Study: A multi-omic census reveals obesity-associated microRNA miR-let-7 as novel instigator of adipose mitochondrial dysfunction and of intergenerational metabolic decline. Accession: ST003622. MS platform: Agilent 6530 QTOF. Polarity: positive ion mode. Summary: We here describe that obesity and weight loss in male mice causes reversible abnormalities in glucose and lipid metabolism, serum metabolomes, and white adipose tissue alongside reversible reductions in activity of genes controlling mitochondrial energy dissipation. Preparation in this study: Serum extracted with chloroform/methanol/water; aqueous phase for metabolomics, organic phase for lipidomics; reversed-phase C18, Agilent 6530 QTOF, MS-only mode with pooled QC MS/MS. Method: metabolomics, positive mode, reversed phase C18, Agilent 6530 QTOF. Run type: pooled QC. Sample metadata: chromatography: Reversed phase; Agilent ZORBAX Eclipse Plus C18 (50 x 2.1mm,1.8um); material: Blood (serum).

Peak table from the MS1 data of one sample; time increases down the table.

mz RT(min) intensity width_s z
245.152 3.09 8.8e2 4 -
200.993 3.09 8.2e2 4 -
199.987 3.09 7.9e2 7 -
149.989 3.09 7.7e2 4 -
154.085 3.09 6.5e2 2 -
234.951 3.09 8.7e2 7 -
130.968 3.09 8.7e2 3 -
152.028 3.09 7.8e2 5 -
162.110 3.09 6.3e2 2 -
195.994 3.10 1.7e3 36 -
61.038 3.10 1.1e3 17 -
140.962 3.10 1.0e3 6 -
109.946 3.10 6.0e2 5 -
197.998 3.11 7.8e2 12 -
195.117 3.11 6.5e2 3 -
176.128 3.12 1.4e3 4 -
234.029 3.12 1.2e3 4 -
256.011 3.12 6.1e2 2 -
193.926 3.12 5.8e2 3 -
224.130 3.13 9.8e2 5 -
199.026 3.13 7.4e2 5 -
119.086 3.13 6.1e2 1 -
111.010 3.13 5.8e2 5 -
178.989 3.13 5.8e2 9 -
182.081 3.13 5.8e2 2 -
263.076 3.13 2.3e3 22 -
139.964 3.13 1.7e3 13 -
143.129 3.13 9.0e2 3 -
91.505 3.13 8.9e2 3 -
186.974 3.13 8.8e2 5 -
236.939 3.13 8.6e2 7 -
223.993 3.14 1.8e3 2 -
149.984 3.14 1.0e3 4 -
140.991 3.14 6.0e2 2 -
113.965 3.14 6.0e2 3 -
109.076 3.14 1.2e3 18 -
694.139 3.15 8.9e2 18 -
176.125 3.15 6.8e2 2 -
200.998 3.15 6.7e2 4 -
140.964 3.15 1.1e3 3 -
131.930 3.16 1.0e3 28 -
716.122 3.16 9.8e2 21 1
130.964 3.16 9.0e2 3 -
294.019 3.16 7.0e2 3 -
193.930 3.16 6.4e2 1 -
294.015 3.16 8.5e2 4 -
100.157 3.16 8.1e2 4 -
257.967 3.16 7.6e2 1 -
145.047 3.18 2.1e3 5 -
156.044 3.18 1.5e3 16 -
160.075 3.18 9.2e2 9 -
441.298 3.18 8.9e2 9 -
96.962 3.18 1.0e3 27 -
177.103 3.18 9.3e2 10 -
195.120 3.18 7.0e2 4 -
132.004 3.18 6.7e2 2 -
183.094 3.18 6.4e2 3 -
180.991 3.19 1.4e3 31 -
56.943 3.19 6.6e2 26 -
655.169 3.19 2.4e3 4 1
656.167 3.19 7.9e2 4 -
156.046 3.20 1.5e3 2 -
59.061 3.20 1.0e3 3 -
147.073 3.20 6.3e2 5 -
104.104 3.20 5.8e2 4 -
136.053 3.20 2.2e3 21 -
89.007 3.20 1.0e3 5 -
145.051 3.21 1.7e3 4 -
269.107 3.21 9.3e2 3 -
199.994 3.21 8.6e2 5 -
123.058 3.21 7.6e2 4 -
113.966 3.21 6.1e2 2 -
104.068 3.21 5.9e2 5 -
69.034 3.22 1.0e3 3 -
166.050 3.22 7.8e2 5 -
170.080 3.23 9.0e2 4 -
116.071 3.23 7.8e2 19 -
186.962 3.23 7.5e2 3 -
165.100 3.23 6.5e2 3 -
159.968 3.23 1.4e3 10 -
130.967 3.23 1.0e3 6 -
100.157 3.23 8.5e2 2 -
130.086 3.23 7.7e2 2 -
191.085 3.23 6.7e2 4 -
195.124 3.23 6.2e2 10 -
142.961 3.24 1.4e3 6 -
139.050 3.24 5.9e2 7 -
184.988 3.24 1.4e3 2 -
126.053 3.24 8.2e2 4 -
203.052 3.24 8.0e2 3 -
127.040 3.24 6.7e2 4 -
140.961 3.25 1.0e3 8 -
177.957 3.25 5.9e2 6 -
133.926 3.25 5.9e2 4 -
145.046 3.25 1.8e3 7 -
158.102 3.25 7.4e2 6 -
199.028 3.25 6.0e2 4 -
185.035 3.25 5.8e2 2 -
113.963 3.26 8.6e2 15 -
143.959 3.26 1.0e3 8 -
